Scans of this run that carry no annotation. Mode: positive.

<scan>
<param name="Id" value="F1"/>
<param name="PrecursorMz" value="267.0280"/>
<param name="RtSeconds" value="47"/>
<peaks>
<peak mz="98.9753" intensity="100"/>
<peak mz="100.9914" intensity="8"/>
<peak mz="116.9866" intensity="14"/>
<peak mz="124.9918" intensity="18"/>
<peak mz="131.0016" intensity="16"/>
<peak mz="153.0166" intensity="7"/>
<peak mz="158.9973" intensity="19"/>
<peak mz="161.0100" intensity="20"/>
<peak mz="166.0137" intensity="7"/>
<peak mz="221.0328" intensity="22"/>
</peaks>
</scan>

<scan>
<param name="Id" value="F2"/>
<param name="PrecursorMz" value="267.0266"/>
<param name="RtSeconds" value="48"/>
<peaks>
<peak mz="97.0441" intensity="8"/>
<peak mz="98.9753" intensity="100"/>
<peak mz="99.9748" intensity="7"/>
<peak mz="116.9872" intensity="16"/>
<peak mz="124.9886" intensity="19"/>
<peak mz="130.9967" intensity="14"/>
<peak mz="155.0024" intensity="7"/>
<peak mz="158.9991" intensity="12"/>
<peak mz="161.0137" intensity="14"/>
<peak mz="221.0349" intensity="22"/>
</peaks>
</scan>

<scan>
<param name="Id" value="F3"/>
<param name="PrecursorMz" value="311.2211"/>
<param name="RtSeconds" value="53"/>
<peaks>
<peak mz="70.0652" intensity="12"/>
<peak mz="72.0804" intensity="13"/>
<peak mz="97.0634" intensity="12"/>
<peak mz="110.0962" intensity="17"/>
<peak mz="113.0570" intensity="11"/>
<peak mz="124.1123" intensity="23"/>
<peak mz="176.1466" intensity="19"/>
<peak mz="194.1531" intensity="100"/>
<peak mz="195.1588" intensity="11"/>
<peak mz="196.1683" intensity="90"/>
</peaks>
</scan>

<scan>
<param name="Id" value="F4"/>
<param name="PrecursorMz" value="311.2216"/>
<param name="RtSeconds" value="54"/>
<peaks>
<peak mz="70.0645" intensity="11"/>
<peak mz="72.0806" intensity="9"/>
<peak mz="97.0636" intensity="10"/>
<peak mz="98.0952" intensity="7"/>
<peak mz="110.0972" intensity="37"/>
<peak mz="124.1106" intensity="8"/>
<peak mz="176.1447" intensity="23"/>
<peak mz="194.1540" intensity="100"/>
<peak mz="195.1578" intensity="9"/>
<peak mz="196.1701" intensity="97"/>
</peaks>
</scan>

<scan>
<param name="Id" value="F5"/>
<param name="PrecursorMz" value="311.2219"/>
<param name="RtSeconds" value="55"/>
<peaks>
<peak mz="70.0662" intensity="11"/>
<peak mz="72.0820" intensity="9"/>
<peak mz="76.0747" intensity="16"/>
<peak mz="97.0654" intensity="7"/>
<peak mz="110.0969" intensity="34"/>
<peak mz="124.1112" intensity="14"/>
<peak mz="176.1433" intensity="19"/>
<peak mz="194.1549" intensity="100"/>
<peak mz="195.1554" intensity="15"/>
<peak mz="196.1691" intensity="98"/>
</peaks>
</scan>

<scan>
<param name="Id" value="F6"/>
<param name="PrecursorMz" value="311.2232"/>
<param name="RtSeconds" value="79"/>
<peaks>
<peak mz="70.0636" intensity="12"/>
<peak mz="72.0799" intensity="12"/>
<peak mz="98.0944" intensity="17"/>
<peak mz="99.0383" intensity="7"/>
<peak mz="102.0605" intensity="7"/>
<peak mz="110.0959" intensity="54"/>
<peak mz="176.1438" intensity="22"/>
<peak mz="194.1547" intensity="100"/>
<peak mz="195.1573" intensity="10"/>
<peak mz="196.1686" intensity="43"/>
</peaks>
</scan>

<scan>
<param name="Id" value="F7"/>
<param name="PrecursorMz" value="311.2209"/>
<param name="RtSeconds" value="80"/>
<peaks>
<peak mz="70.0635" intensity="25"/>
<peak mz="98.0979" intensity="8"/>
<peak mz="110.0960" intensity="54"/>
<peak mz="121.1049" intensity="8"/>
<peak mz="124.1140" intensity="9"/>
<peak mz="136.1123" intensity="6"/>
<peak mz="176.1442" intensity="19"/>
<peak mz="194.1559" intensity="100"/>
<peak mz="195.1576" intensity="24"/>
<peak mz="196.1695" intensity="56"/>
</peaks>
</scan>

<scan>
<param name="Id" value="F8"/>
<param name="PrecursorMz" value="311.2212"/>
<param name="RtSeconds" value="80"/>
<peaks>
<peak mz="72.0786" intensity="14"/>
<peak mz="76.0772" intensity="8"/>
<peak mz="84.0777" intensity="10"/>
<peak mz="98.0932" intensity="10"/>
<peak mz="110.0962" intensity="51"/>
<peak mz="111.0980" intensity="7"/>
<peak mz="176.1456" intensity="27"/>
<peak mz="194.1538" intensity="100"/>
<peak mz="195.1568" intensity="23"/>
<peak mz="196.1716" intensity="63"/>
</peaks>
</scan>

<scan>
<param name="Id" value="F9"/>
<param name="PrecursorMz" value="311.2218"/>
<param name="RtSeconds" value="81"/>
<peaks>
<peak mz="70.0620" intensity="12"/>
<peak mz="98.0975" intensity="6"/>
<peak mz="110.0963" intensity="62"/>
<peak mz="110.9952" intensity="6"/>
<peak mz="124.1128" intensity="13"/>
<peak mz="136.1111" intensity="9"/>
<peak mz="176.1413" intensity="17"/>
<peak mz="194.1543" intensity="100"/>
<peak mz="195.1599" intensity="9"/>
<peak mz="196.1678" intensity="56"/>
</peaks>
</scan>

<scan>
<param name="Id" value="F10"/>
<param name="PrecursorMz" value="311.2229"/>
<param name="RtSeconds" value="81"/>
<peaks>
<peak mz="70.0630" intensity="19"/>
<peak mz="72.0810" intensity="16"/>
<peak mz="93.0683" intensity="8"/>
<peak mz="110.0974" intensity="51"/>
<peak mz="111.0981" intensity="9"/>
<peak mz="124.1105" intensity="12"/>
<peak mz="176.1436" intensity="33"/>
<peak mz="194.1533" intensity="98"/>
<peak mz="195.1601" intensity="23"/>
<peak mz="196.1679" intensity="100"/>
</peaks>
</scan>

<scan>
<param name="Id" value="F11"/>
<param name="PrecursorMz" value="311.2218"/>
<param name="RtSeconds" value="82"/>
<peaks>
<peak mz="70.0634" intensity="14"/>
<peak mz="72.0814" intensity="13"/>
<peak mz="76.0756" intensity="14"/>
<peak mz="97.0640" intensity="10"/>
<peak mz="110.0950" intensity="43"/>
<peak mz="176.1429" intensity="27"/>
<peak mz="194.1543" intensity="100"/>
<peak mz="195.1608" intensity="11"/>
<peak mz="196.1693" intensity="80"/>
<peak mz="197.1750" intensity="8"/>
</peaks>
</scan>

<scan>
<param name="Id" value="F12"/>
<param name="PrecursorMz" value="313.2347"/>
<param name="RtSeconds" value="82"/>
<peaks>
<peak mz="70.0655" intensity="10"/>
<peak mz="72.0820" intensity="12"/>
<peak mz="76.0771" intensity="6"/>
<peak mz="105.0692" intensity="5"/>
<peak mz="110.0949" intensity="24"/>
<peak mz="124.1194" intensity="7"/>
<peak mz="194.1536" intensity="30"/>
<peak mz="195.1628" intensity="11"/>
<peak mz="196.1694" intensity="100"/>
<peak mz="197.1847" intensity="9"/>
</peaks>
</scan>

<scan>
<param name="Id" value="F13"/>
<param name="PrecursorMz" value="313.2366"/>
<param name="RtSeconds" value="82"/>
<peaks>
<peak mz="70.0631" intensity="5"/>
<peak mz="72.0850" intensity="5"/>
<peak mz="97.0647" intensity="8"/>
<peak mz="110.0955" intensity="9"/>
<peak mz="124.1121" intensity="5"/>
<peak mz="176.1431" intensity="11"/>
<peak mz="194.1544" intensity="25"/>
<peak mz="195.1625" intensity="4"/>
<peak mz="196.1707" intensity="100"/>
<peak mz="197.1763" intensity="15"/>
</peaks>
</scan>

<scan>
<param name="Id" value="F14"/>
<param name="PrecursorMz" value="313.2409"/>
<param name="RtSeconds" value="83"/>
<peaks>
<peak mz="70.0645" intensity="7"/>
<peak mz="72.0820" intensity="9"/>
<peak mz="84.0443" intensity="5"/>
<peak mz="97.0632" intensity="6"/>
<peak mz="110.0968" intensity="17"/>
<peak mz="176.1448" intensity="10"/>
<peak mz="194.1539" intensity="29"/>
<peak mz="195.1596" intensity="14"/>
<peak mz="196.1683" intensity="100"/>
<peak mz="197.1758" intensity="19"/>
</peaks>
</scan>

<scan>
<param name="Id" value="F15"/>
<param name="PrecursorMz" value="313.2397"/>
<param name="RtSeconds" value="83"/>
<peaks>
<peak mz="70.0686" intensity="5"/>
<peak mz="72.0804" intensity="9"/>
<peak mz="110.0980" intensity="7"/>
<peak mz="121.1041" intensity="5"/>
<peak mz="136.1096" intensity="5"/>
<peak mz="146.0467" intensity="5"/>
<peak mz="194.1555" intensity="16"/>
<peak mz="195.1575" intensity="5"/>
<peak mz="196.1690" intensity="100"/>
<peak mz="197.1720" intensity="10"/>
</peaks>
</scan>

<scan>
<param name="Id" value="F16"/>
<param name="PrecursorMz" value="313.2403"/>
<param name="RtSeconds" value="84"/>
<peaks>
<peak mz="72.0792" intensity="7"/>
<peak mz="110.0985" intensity="14"/>
<peak mz="121.1017" intensity="5"/>
<peak mz="124.1091" intensity="11"/>
<peak mz="176.1428" intensity="5"/>
<peak mz="194.1526" intensity="26"/>
<peak mz="195.1579" intensity="6"/>
<peak mz="196.1695" intensity="100"/>
<peak mz="197.1740" intensity="19"/>
<peak mz="242.1852" intensity="5"/>
</peaks>
</scan>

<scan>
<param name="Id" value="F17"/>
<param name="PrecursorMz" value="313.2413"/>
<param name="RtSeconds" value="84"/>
<peaks>
<peak mz="72.0826" intensity="4"/>
<peak mz="76.0752" intensity="5"/>
<peak mz="98.0629" intensity="4"/>
<peak mz="110.0957" intensity="8"/>
<peak mz="124.1171" intensity="4"/>
<peak mz="176.1431" intensity="6"/>
<peak mz="194.1576" intensity="28"/>
<peak mz="195.1574" intensity="10"/>
<peak mz="196.1703" intensity="100"/>
<peak mz="197.1766" intensity="10"/>
</peaks>
</scan>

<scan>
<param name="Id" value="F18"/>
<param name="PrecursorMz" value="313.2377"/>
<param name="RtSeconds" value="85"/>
<peaks>
<peak mz="72.0807" intensity="7"/>
<peak mz="76.0749" intensity="6"/>
<peak mz="93.0734" intensity="5"/>
<peak mz="98.1037" intensity="4"/>
<peak mz="110.0978" intensity="7"/>
<peak mz="176.1367" intensity="7"/>
<peak mz="194.1559" intensity="21"/>
<peak mz="195.1617" intensity="5"/>
<peak mz="196.1676" intensity="100"/>
<peak mz="197.1750" intensity="11"/>
</peaks>
</scan>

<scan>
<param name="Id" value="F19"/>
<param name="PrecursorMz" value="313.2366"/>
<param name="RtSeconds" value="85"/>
<peaks>
<peak mz="70.0678" intensity="7"/>
<peak mz="72.0812" intensity="5"/>
<peak mz="84.0491" intensity="4"/>
<peak mz="110.0979" intensity="4"/>
<peak mz="121.0985" intensity="5"/>
<peak mz="149.0950" intensity="4"/>
<peak mz="194.1516" intensity="20"/>
<peak mz="195.1582" intensity="6"/>
<peak mz="196.1701" intensity="100"/>
<peak mz="197.1746" intensity="21"/>
</peaks>
</scan>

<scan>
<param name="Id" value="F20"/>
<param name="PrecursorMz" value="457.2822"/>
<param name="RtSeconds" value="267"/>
<peaks>
<peak mz="70.0633" intensity="12"/>
<peak mz="113.1033" intensity="3"/>
<peak mz="127.0443" intensity="3"/>
<peak mz="178.1584" intensity="100"/>
<peak mz="179.1647" intensity="10"/>
<peak mz="191.1042" intensity="3"/>
<peak mz="385.1443" intensity="4"/>
<peak mz="389.0896" intensity="3"/>
<peak mz="414.0812" intensity="3"/>
</peaks>
</scan>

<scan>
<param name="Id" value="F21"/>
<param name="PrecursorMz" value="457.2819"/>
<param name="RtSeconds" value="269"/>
<peaks>
<peak mz="70.0643" intensity="10"/>
<peak mz="109.1188" intensity="3"/>
<peak mz="127.1123" intensity="3"/>
<peak mz="149.0945" intensity="4"/>
<peak mz="178.1590" intensity="100"/>
<peak mz="179.1636" intensity="12"/>
<peak mz="224.1802" intensity="2"/>
</peaks>
</scan>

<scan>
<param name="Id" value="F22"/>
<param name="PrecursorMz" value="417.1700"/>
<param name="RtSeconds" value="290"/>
<peaks>
<peak mz="93.0734" intensity="9"/>
<peak mz="121.0981" intensity="11"/>
<peak mz="123.1351" intensity="4"/>
<peak mz="141.0131" intensity="5"/>
<peak mz="149.0966" intensity="100"/>
<peak mz="150.1049" intensity="17"/>
<peak mz="223.1442" intensity="5"/>
<peak mz="241.1387" intensity="6"/>
</peaks>
</scan>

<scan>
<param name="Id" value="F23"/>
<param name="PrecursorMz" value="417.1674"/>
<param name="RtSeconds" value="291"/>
<peaks>
<peak mz="85.0397" intensity="4"/>
<peak mz="93.0716" intensity="5"/>
<peak mz="113.0201" intensity="6"/>
<peak mz="121.1011" intensity="10"/>
<peak mz="141.0243" intensity="20"/>
<peak mz="149.0979" intensity="100"/>
<peak mz="150.1001" intensity="14"/>
<peak mz="241.1476" intensity="5"/>
<peak mz="302.2059" intensity="4"/>
</peaks>
</scan>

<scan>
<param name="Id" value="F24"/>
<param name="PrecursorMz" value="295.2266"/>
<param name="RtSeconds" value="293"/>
<peaks>
<peak mz="67.0549" intensity="6"/>
<peak mz="70.0643" intensity="29"/>
<peak mz="72.0811" intensity="11"/>
<peak mz="76.0774" intensity="3"/>
<peak mz="81.0712" intensity="3"/>
<peak mz="84.0412" intensity="3"/>
<peak mz="98.0947" intensity="3"/>
<peak mz="109.0991" intensity="6"/>
<peak mz="178.1595" intensity="100"/>
<peak mz="179.1632" intensity="11"/>
</peaks>
</scan>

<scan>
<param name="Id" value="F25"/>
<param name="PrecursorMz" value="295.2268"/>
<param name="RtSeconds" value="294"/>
<peaks>
<peak mz="67.0567" intensity="3"/>
<peak mz="70.0647" intensity="32"/>
<peak mz="72.0793" intensity="10"/>
<peak mz="76.0782" intensity="4"/>
<peak mz="81.0673" intensity="3"/>
<peak mz="109.0990" intensity="12"/>
<peak mz="110.0960" intensity="8"/>
<peak mz="136.1094" intensity="3"/>
<peak mz="178.1601" intensity="100"/>
<peak mz="179.1612" intensity="13"/>
</peaks>
</scan>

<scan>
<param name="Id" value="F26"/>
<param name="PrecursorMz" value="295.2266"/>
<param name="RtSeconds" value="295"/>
<peaks>
<peak mz="67.0526" intensity="5"/>
<peak mz="70.0646" intensity="27"/>
<peak mz="72.0800" intensity="4"/>
<peak mz="107.0862" intensity="2"/>
<peak mz="109.1018" intensity="7"/>
<peak mz="110.0977" intensity="7"/>
<peak mz="178.1589" intensity="100"/>
<peak mz="179.1595" intensity="12"/>
</peaks>
</scan>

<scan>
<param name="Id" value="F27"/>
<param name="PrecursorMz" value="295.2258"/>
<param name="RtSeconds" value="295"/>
<peaks>
<peak mz="67.0553" intensity="5"/>
<peak mz="70.0650" intensity="23"/>
<peak mz="72.0789" intensity="7"/>
<peak mz="76.0751" intensity="3"/>
<peak mz="79.0524" intensity="3"/>
<peak mz="81.0688" intensity="4"/>
<peak mz="109.1020" intensity="5"/>
<peak mz="110.0980" intensity="8"/>
<peak mz="178.1588" intensity="100"/>
<peak mz="179.1620" intensity="14"/>
</peaks>
</scan>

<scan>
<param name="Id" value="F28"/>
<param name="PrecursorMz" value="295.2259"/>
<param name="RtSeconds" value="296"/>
<peaks>
<peak mz="67.0550" intensity="4"/>
<peak mz="70.0647" intensity="27"/>
<peak mz="72.0790" intensity="5"/>
<peak mz="76.0769" intensity="3"/>
<peak mz="79.0534" intensity="2"/>
<peak mz="81.0682" intensity="3"/>
<peak mz="109.0996" intensity="7"/>
<peak mz="110.0966" intensity="3"/>
<peak mz="178.1579" intensity="100"/>
<peak mz="179.1613" intensity="12"/>
</peaks>
</scan>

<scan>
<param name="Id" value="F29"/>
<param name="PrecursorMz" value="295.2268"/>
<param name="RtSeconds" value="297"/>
<peaks>
<peak mz="67.0535" intensity="4"/>
<peak mz="70.0646" intensity="27"/>
<peak mz="72.0800" intensity="4"/>
<peak mz="76.0752" intensity="2"/>
<peak mz="81.0691" intensity="3"/>
<peak mz="107.0847" intensity="2"/>
<peak mz="109.1001" intensity="6"/>
<peak mz="110.0987" intensity="5"/>
<peak mz="178.1587" intensity="100"/>
<peak mz="179.1624" intensity="15"/>
</peaks>
</scan>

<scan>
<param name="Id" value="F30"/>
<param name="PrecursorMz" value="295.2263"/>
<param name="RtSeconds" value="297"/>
<peaks>
<peak mz="67.0550" intensity="5"/>
<peak mz="70.0643" intensity="31"/>
<peak mz="72.0810" intensity="4"/>
<peak mz="76.0751" intensity="2"/>
<peak mz="81.0693" intensity="3"/>
<peak mz="109.1007" intensity="6"/>
<peak mz="110.0973" intensity="7"/>
<peak mz="178.1590" intensity="100"/>
<peak mz="179.1621" intensity="13"/>
</peaks>
</scan>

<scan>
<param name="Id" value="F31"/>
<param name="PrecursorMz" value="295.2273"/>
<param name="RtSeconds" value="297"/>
<peaks>
<peak mz="67.0546" intensity="5"/>
<peak mz="70.0650" intensity="30"/>
<peak mz="72.0807" intensity="3"/>
<peak mz="76.0755" intensity="3"/>
<peak mz="81.0692" intensity="3"/>
<peak mz="107.0843" intensity="2"/>
<peak mz="109.1008" intensity="7"/>
<peak mz="110.0966" intensity="6"/>
<peak mz="178.1590" intensity="100"/>
<peak mz="179.1622" intensity="15"/>
</peaks>
</scan>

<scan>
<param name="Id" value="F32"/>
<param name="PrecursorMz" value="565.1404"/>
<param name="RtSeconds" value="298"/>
<peaks>
<peak mz="379.0794" intensity="35"/>
<peak mz="409.0907" intensity="68"/>
<peak mz="427.1000" intensity="100"/>
<peak mz="445.1079" intensity="34"/>
<peak mz="457.1082" intensity="46"/>
<peak mz="481.1086" intensity="31"/>
<peak mz="499.1288" intensity="44"/>
<peak mz="511.1200" intensity="60"/>
<peak mz="529.1326" intensity="50"/>
<peak mz="547.1449" intensity="40"/>
</peaks>
</scan>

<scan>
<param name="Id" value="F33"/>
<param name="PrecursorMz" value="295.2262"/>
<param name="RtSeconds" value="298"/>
<peaks>
<peak mz="67.0561" intensity="3"/>
<peak mz="70.0652" intensity="25"/>
<peak mz="72.0803" intensity="4"/>
<peak mz="76.0750" intensity="3"/>
<peak mz="81.0690" intensity="3"/>
<peak mz="109.1006" intensity="6"/>
<peak mz="110.0966" intensity="5"/>
<peak mz="178.1587" intensity="100"/>
<peak mz="179.1618" intensity="13"/>
</peaks>
</scan>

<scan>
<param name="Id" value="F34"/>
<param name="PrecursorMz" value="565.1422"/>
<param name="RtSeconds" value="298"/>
<peaks>
<peak mz="409.0911" intensity="79"/>
<peak mz="427.1041" intensity="100"/>
<peak mz="445.1023" intensity="36"/>
<peak mz="457.1094" intensity="33"/>
<peak mz="481.1079" intensity="36"/>
<peak mz="493.1140" intensity="35"/>
<peak mz="499.1254" intensity="53"/>
<peak mz="511.1207" intensity="66"/>
<peak mz="529.1342" intensity="77"/>
<peak mz="547.1441" intensity="44"/>
</peaks>
</scan>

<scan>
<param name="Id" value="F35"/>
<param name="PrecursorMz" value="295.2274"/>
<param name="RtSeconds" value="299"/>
<peaks>
<peak mz="67.0546" intensity="4"/>
<peak mz="70.0650" intensity="24"/>
<peak mz="72.0796" intensity="5"/>
<peak mz="76.0751" intensity="3"/>
<peak mz="81.0694" intensity="2"/>
<peak mz="107.0865" intensity="2"/>
<peak mz="109.0988" intensity="5"/>
<peak mz="110.0977" intensity="4"/>
<peak mz="178.1587" intensity="100"/>
<peak mz="179.1638" intensity="13"/>
</peaks>
</scan>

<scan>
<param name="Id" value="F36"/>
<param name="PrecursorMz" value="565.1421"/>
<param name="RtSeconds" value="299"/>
<peaks>
<peak mz="379.0779" intensity="51"/>
<peak mz="397.0942" intensity="50"/>
<peak mz="409.0912" intensity="93"/>
<peak mz="427.1021" intensity="100"/>
<peak mz="445.1138" intensity="51"/>
<peak mz="469.1111" intensity="46"/>
<peak mz="499.1238" intensity="46"/>
<peak mz="511.1263" intensity="93"/>
<peak mz="529.1356" intensity="81"/>
<peak mz="547.1450" intensity="68"/>
</peaks>
</scan>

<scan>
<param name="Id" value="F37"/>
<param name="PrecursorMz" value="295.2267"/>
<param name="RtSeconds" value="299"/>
<peaks>
<peak mz="67.0550" intensity="3"/>
<peak mz="70.0649" intensity="28"/>
<peak mz="72.0816" intensity="5"/>
<peak mz="76.0757" intensity="2"/>
<peak mz="81.0675" intensity="4"/>
<peak mz="107.0851" intensity="2"/>
<peak mz="109.1004" intensity="6"/>
<peak mz="110.0972" intensity="5"/>
<peak mz="178.1590" intensity="100"/>
<peak mz="179.1615" intensity="14"/>
</peaks>
</scan>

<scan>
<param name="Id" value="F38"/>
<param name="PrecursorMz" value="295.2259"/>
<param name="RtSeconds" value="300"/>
<peaks>
<peak mz="67.0536" intensity="5"/>
<peak mz="70.0647" intensity="29"/>
<peak mz="71.0686" intensity="2"/>
<peak mz="72.0812" intensity="4"/>
<peak mz="81.0695" intensity="4"/>
<peak mz="107.0859" intensity="2"/>
<peak mz="109.1001" intensity="6"/>
<peak mz="110.0975" intensity="7"/>
<peak mz="178.1591" intensity="100"/>
<peak mz="179.1627" intensity="13"/>
</peaks>
</scan>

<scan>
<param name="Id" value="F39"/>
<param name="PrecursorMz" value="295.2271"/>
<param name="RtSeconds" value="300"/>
<peaks>
<peak mz="67.0537" intensity="4"/>
<peak mz="70.0649" intensity="27"/>
<peak mz="72.0802" intensity="4"/>
<peak mz="76.0757" intensity="3"/>
<peak mz="81.0696" intensity="3"/>
<peak mz="107.0836" intensity="2"/>
<peak mz="109.1006" intensity="6"/>
<peak mz="110.0968" intensity="5"/>
<peak mz="178.1589" intensity="100"/>
<peak mz="179.1629" intensity="12"/>
</peaks>
</scan>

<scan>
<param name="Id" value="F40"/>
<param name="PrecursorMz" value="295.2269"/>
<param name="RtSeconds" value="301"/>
<peaks>
<peak mz="67.0542" intensity="4"/>
<peak mz="70.0649" intensity="27"/>
<peak mz="72.0808" intensity="5"/>
<peak mz="76.0751" intensity="2"/>
<peak mz="79.0543" intensity="3"/>
<peak mz="81.0702" intensity="3"/>
<peak mz="109.1003" intensity="7"/>
<peak mz="110.0967" intensity="6"/>
<peak mz="178.1588" intensity="100"/>
<peak mz="179.1626" intensity="12"/>
</peaks>
</scan>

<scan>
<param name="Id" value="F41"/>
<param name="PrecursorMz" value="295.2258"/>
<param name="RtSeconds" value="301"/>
<peaks>
<peak mz="67.0542" intensity="4"/>
<peak mz="70.0647" intensity="24"/>
<peak mz="72.0804" intensity="5"/>
<peak mz="79.0536" intensity="2"/>
<peak mz="81.0689" intensity="2"/>
<peak mz="107.0867" intensity="2"/>
<peak mz="109.1006" intensity="5"/>
<peak mz="110.0977" intensity="5"/>
<peak mz="178.1593" intensity="100"/>
<peak mz="179.1623" intensity="14"/>
</peaks>
</scan>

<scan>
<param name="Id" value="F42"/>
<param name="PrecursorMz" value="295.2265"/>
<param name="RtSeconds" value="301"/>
<peaks>
<peak mz="67.0541" intensity="4"/>
<peak mz="70.0647" intensity="27"/>
<peak mz="72.0805" intensity="4"/>
<peak mz="76.0758" intensity="3"/>
<peak mz="81.0699" intensity="3"/>
<peak mz="109.1006" intensity="6"/>
<peak mz="110.0962" intensity="5"/>
<peak mz="178.1592" intensity="100"/>
<peak mz="179.1626" intensity="14"/>
</peaks>
</scan>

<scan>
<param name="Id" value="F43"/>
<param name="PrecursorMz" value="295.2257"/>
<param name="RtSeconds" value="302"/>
<peaks>
<peak mz="67.0547" intensity="3"/>
<peak mz="70.0651" intensity="24"/>
<peak mz="72.0807" intensity="4"/>
<peak mz="76.0760" intensity="2"/>
<peak mz="81.0688" intensity="3"/>
<peak mz="109.1008" intensity="6"/>
<peak mz="110.0975" intensity="6"/>
<peak mz="178.1592" intensity="100"/>
<peak mz="179.1624" intensity="14"/>
</peaks>
</scan>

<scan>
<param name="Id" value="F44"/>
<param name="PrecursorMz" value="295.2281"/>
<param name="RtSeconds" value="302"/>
<peaks>
<peak mz="67.0540" intensity="4"/>
<peak mz="70.0647" intensity="23"/>
<peak mz="72.0807" intensity="4"/>
<peak mz="76.0768" intensity="2"/>
<peak mz="81.0692" intensity="3"/>
<peak mz="109.1013" intensity="5"/>
<peak mz="110.0975" intensity="5"/>
<peak mz="178.1588" intensity="100"/>
<peak mz="179.1622" intensity="14"/>
</peaks>
</scan>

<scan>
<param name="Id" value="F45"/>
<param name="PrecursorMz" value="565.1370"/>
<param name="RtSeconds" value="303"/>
<peaks>
<peak mz="379.0811" intensity="29"/>
<peak mz="409.0893" intensity="69"/>
<peak mz="427.1014" intensity="100"/>
<peak mz="428.1076" intensity="20"/>
<peak mz="445.1087" intensity="20"/>
<peak mz="457.1164" intensity="22"/>
<peak mz="499.1202" intensity="41"/>
<peak mz="511.1212" intensity="54"/>
<peak mz="529.1324" intensity="52"/>
<peak mz="547.1486" intensity="38"/>
</peaks>
</scan>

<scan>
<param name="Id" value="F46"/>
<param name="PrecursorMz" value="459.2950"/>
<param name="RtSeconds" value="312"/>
<peaks>
<peak mz="70.0630" intensity="5"/>
<peak mz="121.0414" intensity="6"/>
<peak mz="121.0996" intensity="8"/>
<peak mz="149.0992" intensity="13"/>
<peak mz="180.1741" intensity="100"/>
<peak mz="181.1766" intensity="17"/>
<peak mz="208.1562" intensity="6"/>
<peak mz="459.2900" intensity="5"/>
</peaks>
</scan>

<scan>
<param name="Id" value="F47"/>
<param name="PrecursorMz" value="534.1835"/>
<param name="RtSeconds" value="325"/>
<peaks>
<peak mz="105.0255" intensity="6"/>
<peak mz="149.0978" intensity="16"/>
<peak mz="157.1063" intensity="7"/>
<peak mz="167.1089" intensity="7"/>
<peak mz="206.0449" intensity="100"/>
<peak mz="207.0452" intensity="23"/>
<peak mz="368.0967" intensity="10"/>
<peak mz="516.1840" intensity="30"/>
<peak mz="516.3904" intensity="5"/>
<peak mz="517.1919" intensity="9"/>
</peaks>
</scan>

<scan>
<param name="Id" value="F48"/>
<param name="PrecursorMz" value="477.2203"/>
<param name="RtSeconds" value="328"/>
<peaks>
<peak mz="97.0255" intensity="11"/>
<peak mz="121.1022" intensity="12"/>
<peak mz="131.0717" intensity="12"/>
<peak mz="149.0959" intensity="100"/>
<peak mz="150.0953" intensity="17"/>
<peak mz="167.1055" intensity="40"/>
<peak mz="293.1403" intensity="12"/>
<peak mz="311.1475" intensity="46"/>
<peak mz="312.1472" intensity="14"/>
<peak mz="329.1618" intensity="37"/>
</peaks>
</scan>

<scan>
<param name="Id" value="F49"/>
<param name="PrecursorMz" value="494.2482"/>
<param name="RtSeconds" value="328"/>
<peaks>
<peak mz="113.0605" intensity="9"/>
<peak mz="131.0756" intensity="10"/>
<peak mz="149.0943" intensity="100"/>
<peak mz="150.1026" intensity="10"/>
<peak mz="167.1069" intensity="36"/>
<peak mz="293.1314" intensity="8"/>
<peak mz="311.1495" intensity="54"/>
<peak mz="312.1562" intensity="15"/>
<peak mz="329.1582" intensity="31"/>
<peak mz="330.1615" intensity="8"/>
</peaks>
</scan>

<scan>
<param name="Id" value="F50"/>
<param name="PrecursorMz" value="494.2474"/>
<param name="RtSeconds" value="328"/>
<peaks>
<peak mz="81.0697" intensity="12"/>
<peak mz="101.0590" intensity="10"/>
<peak mz="113.0606" intensity="10"/>
<peak mz="149.0953" intensity="100"/>
<peak mz="167.1057" intensity="46"/>
<peak mz="293.1369" intensity="13"/>
<peak mz="311.1496" intensity="69"/>
<peak mz="312.1546" intensity="17"/>
<peak mz="329.1595" intensity="45"/>
<peak mz="330.1689" intensity="10"/>
</peaks>
</scan>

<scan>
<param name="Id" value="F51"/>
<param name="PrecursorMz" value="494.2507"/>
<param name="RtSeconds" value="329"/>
<peaks>
<peak mz="81.0684" intensity="7"/>
<peak mz="131.0721" intensity="12"/>
<peak mz="149.0953" intensity="91"/>
<peak mz="150.0975" intensity="10"/>
<peak mz="167.1060" intensity="52"/>
<peak mz="293.1323" intensity="12"/>
<peak mz="311.1489" intensity="100"/>
<peak mz="312.1494" intensity="19"/>
<peak mz="329.1573" intensity="37"/>
<peak mz="330.1659" intensity="10"/>
</peaks>
</scan>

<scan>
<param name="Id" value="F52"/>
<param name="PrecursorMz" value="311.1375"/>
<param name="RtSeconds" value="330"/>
<peaks>
<peak mz="69.0357" intensity="18"/>
<peak mz="79.0542" intensity="23"/>
<peak mz="81.0347" intensity="24"/>
<peak mz="85.0271" intensity="14"/>
<peak mz="93.0691" intensity="60"/>
<peak mz="94.0712" intensity="12"/>
<peak mz="121.0974" intensity="33"/>
<peak mz="149.0965" intensity="100"/>
<peak mz="150.0961" intensity="14"/>
<peak mz="167.1063" intensity="12"/>
</peaks>
</scan>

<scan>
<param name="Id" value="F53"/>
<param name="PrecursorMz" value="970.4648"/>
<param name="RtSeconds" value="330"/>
<peaks>
<peak mz="311.1440" intensity="21"/>
<peak mz="312.1627" intensity="9"/>
<peak mz="329.1600" intensity="22"/>
<peak mz="459.2269" intensity="75"/>
<peak mz="460.2177" intensity="9"/>
<peak mz="460.2632" intensity="14"/>
<peak mz="477.2326" intensity="100"/>
<peak mz="478.2413" intensity="25"/>
<peak mz="494.2558" intensity="63"/>
<peak mz="495.2664" intensity="18"/>
</peaks>
</scan>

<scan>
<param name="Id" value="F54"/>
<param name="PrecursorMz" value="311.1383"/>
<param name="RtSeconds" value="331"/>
<peaks>
<peak mz="79.0536" intensity="13"/>
<peak mz="81.0332" intensity="8"/>
<peak mz="85.0263" intensity="8"/>
<peak mz="91.0528" intensity="8"/>
<peak mz="93.0702" intensity="55"/>
<peak mz="109.0272" intensity="9"/>
<peak mz="121.1019" intensity="43"/>
<peak mz="149.0967" intensity="100"/>
<peak mz="150.0960" intensity="11"/>
<peak mz="167.1041" intensity="16"/>
</peaks>
</scan>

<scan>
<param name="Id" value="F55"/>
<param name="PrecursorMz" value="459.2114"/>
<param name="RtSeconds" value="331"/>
<peaks>
<peak mz="93.0699" intensity="3"/>
<peak mz="111.0445" intensity="3"/>
<peak mz="127.0406" intensity="3"/>
<peak mz="149.0960" intensity="100"/>
<peak mz="150.0986" intensity="10"/>
<peak mz="167.1058" intensity="19"/>
<peak mz="168.1082" intensity="3"/>
<peak mz="293.1371" intensity="13"/>
<peak mz="311.1495" intensity="23"/>
<peak mz="312.1525" intensity="4"/>
</peaks>
</scan>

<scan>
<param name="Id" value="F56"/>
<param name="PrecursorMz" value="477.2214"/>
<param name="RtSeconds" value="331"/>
<peaks>
<peak mz="81.0693" intensity="9"/>
<peak mz="113.0600" intensity="7"/>
<peak mz="131.0722" intensity="7"/>
<peak mz="149.0959" intensity="100"/>
<peak mz="150.1000" intensity="11"/>
<peak mz="167.1076" intensity="34"/>
<peak mz="293.1372" intensity="11"/>
<peak mz="311.1483" intensity="42"/>
<peak mz="312.1486" intensity="9"/>
<peak mz="329.1593" intensity="21"/>
</peaks>
</scan>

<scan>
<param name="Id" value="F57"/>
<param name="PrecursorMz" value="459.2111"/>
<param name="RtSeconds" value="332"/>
<peaks>
<peak mz="93.0698" intensity="5"/>
<peak mz="113.0597" intensity="3"/>
<peak mz="121.1004" intensity="4"/>
<peak mz="149.0958" intensity="100"/>
<peak mz="150.1006" intensity="11"/>
<peak mz="167.1067" intensity="21"/>
<peak mz="168.1110" intensity="4"/>
<peak mz="293.1374" intensity="10"/>
<peak mz="311.1486" intensity="22"/>
<peak mz="312.1523" intensity="4"/>
</peaks>
</scan>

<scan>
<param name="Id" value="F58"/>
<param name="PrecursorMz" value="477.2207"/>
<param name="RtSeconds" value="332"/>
<peaks>
<peak mz="81.0702" intensity="9"/>
<peak mz="121.0999" intensity="9"/>
<peak mz="131.0694" intensity="6"/>
<peak mz="149.0959" intensity="100"/>
<peak mz="150.0990" intensity="12"/>
<peak mz="167.1065" intensity="42"/>
<peak mz="293.1403" intensity="12"/>
<peak mz="311.1472" intensity="48"/>
<peak mz="312.1519" intensity="7"/>
<peak mz="329.1562" intensity="23"/>
</peaks>
</scan>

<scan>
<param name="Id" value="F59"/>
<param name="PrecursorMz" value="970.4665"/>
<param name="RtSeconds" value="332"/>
<peaks>
<peak mz="149.0851" intensity="4"/>
<peak mz="311.1473" intensity="26"/>
<peak mz="329.1600" intensity="19"/>
<peak mz="441.2140" intensity="4"/>
<peak mz="459.2230" intensity="100"/>
<peak mz="460.2275" intensity="20"/>
<peak mz="477.2306" intensity="71"/>
<peak mz="478.2405" intensity="16"/>
<peak mz="494.2580" intensity="57"/>
<peak mz="495.2611" intensity="19"/>
</peaks>
</scan>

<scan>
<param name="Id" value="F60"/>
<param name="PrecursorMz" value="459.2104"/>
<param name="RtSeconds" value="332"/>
<peaks>
<peak mz="93.0693" intensity="4"/>
<peak mz="111.0432" intensity="3"/>
<peak mz="113.0579" intensity="3"/>
<peak mz="121.1025" intensity="6"/>
<peak mz="149.0960" intensity="100"/>
<peak mz="150.1010" intensity="12"/>
<peak mz="167.1069" intensity="19"/>
<peak mz="293.1393" intensity="11"/>
<peak mz="311.1486" intensity="22"/>
<peak mz="312.1501" intensity="5"/>
</peaks>
</scan>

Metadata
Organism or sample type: Eremophila obovata
Instrument: micrOTOF-Q II
Preparation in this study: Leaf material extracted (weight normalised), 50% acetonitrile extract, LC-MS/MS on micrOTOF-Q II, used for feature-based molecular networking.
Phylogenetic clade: h10
Material: leaf extract
Setting: eremean
Study: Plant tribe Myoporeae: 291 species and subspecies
